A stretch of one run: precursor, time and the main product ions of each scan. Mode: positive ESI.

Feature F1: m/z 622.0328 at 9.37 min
{267.940, 1}
{269.940, 1}
{274.930, 1}
{289.945, 2}
{331.956, 3}
{333.948, 1}
{349.963, 1}
{391.973, 1}
{393.972, 4}
{413.976, 2}
{415.973, 3}
{455.987, 4}
{475.994, 3}
{477.991, 5}
{478.980, 1}
{540.005, 16}
{541.014, 2}
{558.016, 4}
{622.029, 100}

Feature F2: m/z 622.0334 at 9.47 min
{227.933, 1}
{267.947, 1}
{269.941, 1}
{274.936, 2}
{287.949, 1}
{289.947, 2}
{290.936, 1}
{291.938, 1}
{311.949, 1}
{329.959, 1}
{331.954, 3}
{333.951, 1}
{351.963, 2}
{352.948, 1}
{353.963, 1}
{393.971, 4}
{413.980, 2}
{415.972, 3}
{416.961, 1}
{455.990, 5}
{457.977, 1}
{475.994, 5}
{477.000, 1}
{477.990, 7}
{540.004, 16}
{541.006, 2}
{558.014, 5}
{622.030, 100}

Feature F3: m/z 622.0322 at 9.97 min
{125.995, 1}
{245.940, 1}
{247.932, 2}
{269.938, 2}
{287.954, 2}
{289.944, 3}
{290.931, 2}
{331.956, 3}
{349.970, 2}
{351.959, 3}
{353.964, 2}
{373.965, 1}
{393.980, 6}
{395.965, 1}
{413.980, 3}
{415.969, 2}
{455.991, 5}
{457.986, 1}
{475.990, 5}
{477.991, 8}
{540.005, 19}
{541.006, 2}
{558.016, 6}
{622.030, 100}

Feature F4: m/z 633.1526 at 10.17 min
{223.066, 11}
{224.066, 6}
{225.055, 7}
{226.048, 6}
{227.039, 5}
{266.998, 9}
{268.996, 9}
{282.057, 6}
{283.047, 6}
{285.013, 15}
{286.017, 8}
{287.009, 8}
{299.066, 10}
{300.064, 10}
{301.062, 8}
{302.066, 5}
{355.070, 22}
{356.069, 17}
{357.068, 31}
{358.069, 8}
{359.041, 5}
{361.031, 9}
{633.147, 100}

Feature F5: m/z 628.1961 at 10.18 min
{149.044, 5}
{207.037, 15}
{223.067, 42}
{224.067, 11}
{225.046, 29}
{226.047, 8}
{266.999, 22}
{268.002, 7}
{268.990, 5}
{281.055, 31}
{282.057, 7}
{285.012, 56}
{286.010, 15}
{287.010, 6}
{299.065, 47}
{300.064, 14}
{301.062, 6}
{341.021, 12}
{355.072, 100}
{356.072, 31}
{357.069, 21}
{358.074, 5}
{359.029, 17}
{360.032, 9}
{371.098, 8}
{429.089, 7}
{430.095, 5}

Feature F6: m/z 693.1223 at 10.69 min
{223.065, 2}
{402.980, 4}
{417.037, 4}
{420.994, 3}
{551.500, 4}
{693.113, 100}

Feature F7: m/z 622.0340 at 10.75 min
{206.967, 1}
{229.927, 1}
{245.936, 2}
{247.932, 1}
{267.945, 1}
{269.939, 2}
{287.945, 1}
{289.950, 3}
{290.929, 1}
{291.935, 2}
{311.949, 1}
{329.957, 1}
{331.951, 3}
{351.960, 2}
{352.958, 1}
{353.958, 1}
{393.971, 4}
{413.974, 2}
{415.968, 4}
{455.993, 3}
{475.993, 3}
{477.988, 7}
{478.987, 1}
{540.004, 16}
{540.999, 3}
{558.016, 4}
{622.029, 100}

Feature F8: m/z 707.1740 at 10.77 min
{223.066, 16}
{224.064, 10}
{225.053, 17}
{267.000, 7}
{268.995, 9}
{281.054, 8}
{283.048, 5}
{285.011, 18}
{287.012, 6}
{297.088, 6}
{299.066, 14}
{300.063, 14}
{301.061, 10}
{341.017, 7}
{342.016, 5}
{343.015, 6}
{355.067, 27}
{356.071, 27}
{357.067, 36}
{358.067, 11}
{359.034, 8}
{360.026, 13}
{361.028, 16}
{707.165, 100}

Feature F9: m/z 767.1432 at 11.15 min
{149.051, 6}
{167.059, 3}
{223.066, 8}
{224.061, 5}
{239.096, 3}
{281.051, 3}
{283.051, 2}
{299.064, 10}
{300.064, 4}
{301.064, 6}
{355.068, 8}
{356.073, 4}
{357.073, 5}
{358.074, 2}
{400.990, 5}
{401.983, 6}
{402.985, 6}
{403.981, 4}
{416.032, 4}
{417.033, 3}
{418.999, 4}
{419.996, 4}
{420.997, 8}
{476.004, 3}
{477.002, 6}
{489.056, 4}
{491.048, 8}
{767.134, 100}

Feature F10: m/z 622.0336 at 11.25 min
{331.958, 4}
{351.963, 3}
{393.974, 4}
{455.987, 3}
{477.990, 6}
{540.004, 20}
{558.009, 6}
{622.029, 100}

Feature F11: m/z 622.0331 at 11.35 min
{313.184, 15}
{393.965, 6}
{413.977, 5}
{475.993, 7}
{477.988, 8}
{537.310, 5}
{540.001, 18}
{553.389, 6}
{558.011, 5}
{622.030, 100}

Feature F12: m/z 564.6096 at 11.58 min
{282.281, 15}
{298.352, 6}
{310.314, 10}
{312.334, 6}
{562.592, 19}
{564.608, 100}

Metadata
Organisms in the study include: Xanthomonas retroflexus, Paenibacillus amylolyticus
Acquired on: microTOF LC
Study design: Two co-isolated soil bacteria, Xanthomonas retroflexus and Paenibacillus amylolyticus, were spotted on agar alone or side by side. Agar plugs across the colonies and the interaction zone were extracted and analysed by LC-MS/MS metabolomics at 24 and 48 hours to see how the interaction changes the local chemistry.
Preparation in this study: Agar plugs extracted with methanol, butanol and ethyl acetate, pooled, dried and redissolved in 20% methanol. Kinetex C18 column, water/acetonitrile with formic acid gradient, micrOTOF-Q II, positive ESI, data-dependent MS/MS.
Extract: pooled methanol, butanol and ethyl acetate
Time: 48 h
Medium: 50% tryptic soy agar
Project: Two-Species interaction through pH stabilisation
